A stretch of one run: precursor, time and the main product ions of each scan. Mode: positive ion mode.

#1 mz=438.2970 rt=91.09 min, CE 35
284.3381=27 | 395.1700=3 | 420.3114=100

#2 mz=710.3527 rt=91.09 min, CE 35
597.2682=100

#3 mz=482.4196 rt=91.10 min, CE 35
255.0901=100 | 269.1209=94 | 283.2528=67 | 297.2114=93 | 303.3166=66 | 311.2129=70 | 322.3254=89 | 325.2187=73 | 339.2307=60 | 424.2735=65

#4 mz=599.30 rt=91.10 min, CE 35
286.1616=7 | 287.1829=7 | 312.2361=6 | 313.1884=8 | 391.3389=4 | 428.3423=6 | 485.3728=9 | 512.3520=21 | 513.2779=100 | 514.2680=33

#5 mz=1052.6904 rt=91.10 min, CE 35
571.1855=8 | 773.9261=11 | 813.3732=35 | 829.2445=21 | 1007.2885=100

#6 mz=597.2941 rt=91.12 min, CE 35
227.1098=4 | 286.1598=12 | 312.1766=12 | 390.3698=4 | 427.1407=8 | 428.1936=3 | 484.2418=10 | 485.3217=4 | 512.2487=100 | 513.2869=42

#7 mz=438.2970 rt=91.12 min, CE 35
266.3353=5 | 395.0984=3 | 420.3429=100

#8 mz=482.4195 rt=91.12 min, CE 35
255.1024=86 | 297.1366=81 | 303.3014=56 | 311.1946=61 | 321.3045=100 | 322.3406=80 | 325.2469=78 | 339.3259=50 | 423.3708=90 | 424.3354=69

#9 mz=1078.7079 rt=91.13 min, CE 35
332.9797=42 | 601.5580=21 | 619.6251=31 | 752.7767=14 | 759.4014=30 | 889.8196=18 | 1019.5073=27 | 1029.4543=100

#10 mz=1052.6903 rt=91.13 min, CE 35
483.6091=79 | 747.5715=45 | 858.8422=19 | 1017.6394=100

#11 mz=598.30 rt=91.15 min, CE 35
227.0320=4 | 286.1968=15 | 312.1840=16 | 313.2609=4 | 390.2643=3 | 427.1625=9 | 484.2760=11 | 485.3669=5 | 512.2451=100 | 513.3335=33

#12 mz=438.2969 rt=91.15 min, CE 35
284.3154=29 | 395.1353=2 | 420.3091=100

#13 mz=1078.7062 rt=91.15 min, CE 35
337.8240=100 | 482.3299=46 | 751.2286=86 | 843.4642=52 | 1019.9744=38

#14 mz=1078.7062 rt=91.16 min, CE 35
570.0353=49 | 642.2308=36 | 767.6118=45 | 1031.4468=100

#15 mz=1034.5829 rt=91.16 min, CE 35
312.0631=16 | 314.8172=4 | 420.3626=10 | 438.3843=19 | 475.3613=6 | 512.1423=11 | 530.6449=10 | 597.3820=100 | 990.0460=3

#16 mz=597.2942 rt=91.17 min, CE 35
227.0906=5 | 286.1735=17 | 312.1979=21 | 313.3052=4 | 338.2584=5 | 390.3065=4 | 427.1587=11 | 484.2830=12 | 512.2713=100 | 513.2709=32

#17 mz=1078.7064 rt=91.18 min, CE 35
640.2397=43 | 701.7677=97 | 733.5546=93 | 1017.4033=100

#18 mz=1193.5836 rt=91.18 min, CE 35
379.1779=3 | 468.5213=8 | 512.3713=9 | 596.9547=100 | 597.6027=21 | 705.2473=3 | 1006.3790=11 | 1050.2932=17 | 1132.6899=7 | 1147.4283=5

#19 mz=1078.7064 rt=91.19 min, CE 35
467.3602=27 | 503.2245=26 | 639.4695=58 | 754.4351=74 | 903.5645=90 | 993.5930=100 | 994.7034=16

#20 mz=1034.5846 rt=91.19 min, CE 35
311.9384=3 | 318.3181=2 | 420.3746=20 | 438.2760=43 | 512.0914=6 | 596.6167=13 | 597.3585=100

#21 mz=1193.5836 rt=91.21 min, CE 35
427.0095=7 | 483.7819=3 | 484.5599=3 | 512.3325=12 | 584.2083=4 | 597.4221=100 | 957.8903=9 | 1108.4344=2 | 1156.9202=5

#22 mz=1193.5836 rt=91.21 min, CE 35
512.3636=11 | 597.2852=100

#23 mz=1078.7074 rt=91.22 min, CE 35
421.3127=81 | 433.9451=14 | 482.4799=9 | 483.3240=30 | 641.3407=43 | 702.4749=19 | 949.3892=37 | 1043.7921=100 | 1061.3455=58

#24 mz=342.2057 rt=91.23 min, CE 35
111.9804=3 | 135.0234=13 | 215.0888=21 | 220.2079=100 | 229.0877=5 | 239.0220=7 | 257.0685=40 | 274.2375=2 | 323.2847=22 | 324.2329=10

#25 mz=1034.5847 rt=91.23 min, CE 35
282.7830=3 | 312.1042=7 | 420.3395=8 | 427.3027=6 | 438.3252=45 | 512.1565=7 | 597.3796=100 | 688.2771=3 | 936.5099=3 | 999.0978=3

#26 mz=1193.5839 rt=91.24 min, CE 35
390.1820=5 | 484.3138=5 | 512.1836=10 | 595.3993=3 | 597.3293=100 | 620.0850=5 | 736.5435=5 | 889.2655=3 | 993.5728=3 | 1108.5820=3

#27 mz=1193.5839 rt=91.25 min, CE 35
484.4258=2 | 512.3690=14 | 597.2860=100 | 598.3280=4

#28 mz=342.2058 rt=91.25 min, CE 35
111.8603=4 | 134.9335=14 | 215.0732=25 | 220.1492=100 | 229.0603=4 | 239.1392=6 | 257.1681=41 | 323.3501=15 | 324.3866=7

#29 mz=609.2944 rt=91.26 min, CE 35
227.1470=11 | 286.1979=9 | 298.2088=25 | 312.1760=30 | 453.2487=20 | 487.3794=16 | 496.3105=25 | 510.4272=25 | 524.2712=100 | 538.3642=84

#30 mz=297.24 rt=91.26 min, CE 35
197.1536=2 | 239.1152=4 | 261.1952=5 | 279.1771=100

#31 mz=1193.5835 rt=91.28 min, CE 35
512.2926=9 | 597.2180=100

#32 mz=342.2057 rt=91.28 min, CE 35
111.9740=4 | 134.8963=12 | 154.1225=3 | 215.1603=17 | 220.1480=100 | 239.1313=5 | 257.0858=34 | 274.0525=3 | 323.2555=8 | 324.3454=6

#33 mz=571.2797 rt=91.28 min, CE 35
166.0674=2 | 184.0400=3 | 251.2174=3 | 486.3211=100 | 552.4390=26 | 553.4866=7

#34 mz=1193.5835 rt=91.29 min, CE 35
484.4699=2 | 512.3611=10 | 513.3712=6 | 597.2407=100 | 598.3331=96

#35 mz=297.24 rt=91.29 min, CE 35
237.1783=2 | 239.1716=4 | 261.2187=4 | 279.1978=100

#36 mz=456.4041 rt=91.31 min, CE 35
164.8922=2 | 277.2245=9 | 295.0663=21 | 313.2167=4 | 343.3908=3 | 397.4019=100

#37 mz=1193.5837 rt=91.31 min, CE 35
427.2966=2 | 512.1885=12 | 513.3241=3 | 597.2725=100 | 598.3344=96

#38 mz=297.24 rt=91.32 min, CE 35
196.9154=2 | 237.2784=2 | 239.2146=4 | 261.1827=5 | 279.1917=100

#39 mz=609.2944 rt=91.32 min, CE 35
227.0784=14 | 298.1824=38 | 312.2455=25 | 453.2566=18 | 461.4022=9 | 487.4713=10 | 496.3177=32 | 510.3122=20 | 524.2571=100 | 538.2934=75

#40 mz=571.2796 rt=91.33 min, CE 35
166.1140=2 | 184.0620=5 | 251.1560=6 | 401.1668=2 | 486.2345=100 | 552.4404=33 | 553.4398=11

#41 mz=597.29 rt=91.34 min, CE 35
227.1181=8 | 286.1772=29 | 312.2585=46 | 338.2173=6 | 364.1895=3 | 399.2731=4 | 427.1633=14 | 484.3168=20 | 494.3759=3 | 512.2391=100

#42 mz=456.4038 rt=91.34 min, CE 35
277.2592=5 | 295.1602=23 | 313.3775=7 | 343.2595=9 | 397.3286=100

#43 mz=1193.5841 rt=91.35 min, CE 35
512.3200=10 | 513.2836=3 | 597.2910=90 | 598.2445=100

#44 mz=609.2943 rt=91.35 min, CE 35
227.2036=13 | 298.2886=26 | 312.2467=19 | 364.2342=9 | 453.1638=12 | 487.3883=11 | 496.3345=22 | 510.2361=26 | 524.3120=100 | 538.3344=69

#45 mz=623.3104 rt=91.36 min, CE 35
227.1663=20 | 312.2775=82 | 331.1251=5 | 364.2687=6 | 425.3043=8 | 435.2240=6 | 453.1012=21 | 496.4559=7 | 510.2430=21 | 538.2781=100

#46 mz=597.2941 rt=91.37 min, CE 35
227.1235=10 | 286.2161=30 | 312.1836=46 | 338.1855=7 | 390.3096=3 | 399.2028=4 | 427.2030=11 | 449.3608=3 | 484.2756=17 | 512.2567=100

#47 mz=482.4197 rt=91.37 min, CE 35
255.2236=43 | 269.1083=71 | 283.1452=62 | 297.2314=100 | 311.1776=73 | 321.3707=87 | 325.2010=96 | 339.2634=62 | 353.1983=48 | 423.2756=81

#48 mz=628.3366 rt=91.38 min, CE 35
543.3874=3 | 597.3264=100 | 611.3073=2

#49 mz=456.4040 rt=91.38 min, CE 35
277.2782=3 | 295.2670=18 | 313.3151=3 | 342.2256=3 | 343.1979=11 | 397.3720=100

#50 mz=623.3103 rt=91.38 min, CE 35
227.0717=38 | 312.2383=99 | 411.1595=9 | 416.4117=11 | 425.2767=8 | 453.2442=30 | 496.3159=8 | 510.3423=23 | 520.2552=7 | 538.3733=100

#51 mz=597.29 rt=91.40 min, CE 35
200.9780=4 | 227.0612=12 | 286.2347=30 | 312.1768=45 | 338.2009=7 | 383.2351=3 | 399.2298=4 | 427.2032=12 | 484.3378=16 | 512.3401=100

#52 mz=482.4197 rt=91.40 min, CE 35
181.1610=24 | 255.1364=29 | 269.0901=64 | 283.2086=50 | 297.1761=38 | 311.2429=28 | 321.3105=100 | 325.2936=73 | 339.1280=62 | 423.2215=80

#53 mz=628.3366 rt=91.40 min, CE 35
543.2287=2 | 597.2500=100 | 611.2915=2

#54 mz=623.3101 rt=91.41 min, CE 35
227.1174=32 | 312.1793=100 | 353.2567=5 | 364.2947=5 | 416.3055=5 | 425.3095=7 | 453.1907=21 | 510.3646=25 | 537.8301=11 | 538.4348=85

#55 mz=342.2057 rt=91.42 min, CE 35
134.9402=19 | 215.0969=16 | 215.9867=5 | 220.1550=100 | 221.1732=31 | 239.1169=8 | 257.0948=36 | 258.1717=15 | 324.3878=5 | 325.3492=9

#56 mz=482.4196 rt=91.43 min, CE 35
237.2241=37 | 241.1343=39 | 255.1746=55 | 269.1209=87 | 283.1324=55 | 297.2175=100 | 311.2653=73 | 325.2078=74 | 339.2598=57 | 423.3490=65

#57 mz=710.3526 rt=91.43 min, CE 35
286.2631=3 | 312.1928=4 | 597.2650=100

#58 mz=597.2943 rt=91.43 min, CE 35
286.2027=19 | 287.2774=15 | 312.2115=20 | 313.2125=17 | 428.2169=10 | 484.4059=7 | 485.3713=20 | 512.4234=25 | 513.2867=100 | 514.2843=33

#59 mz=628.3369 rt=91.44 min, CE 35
542.3935=2 | 543.2482=3 | 597.2303=100

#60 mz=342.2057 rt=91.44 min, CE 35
135.0147=20 | 215.0540=26 | 216.0801=8 | 220.1600=100 | 221.1311=50 | 239.1071=8 | 257.0771=49 | 258.1730=21 | 324.3857=8 | 325.3525=16

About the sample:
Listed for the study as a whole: food metagenome, blank sample
Instrument: LTQ-FT (Thermo Fisher Scientific)
Sample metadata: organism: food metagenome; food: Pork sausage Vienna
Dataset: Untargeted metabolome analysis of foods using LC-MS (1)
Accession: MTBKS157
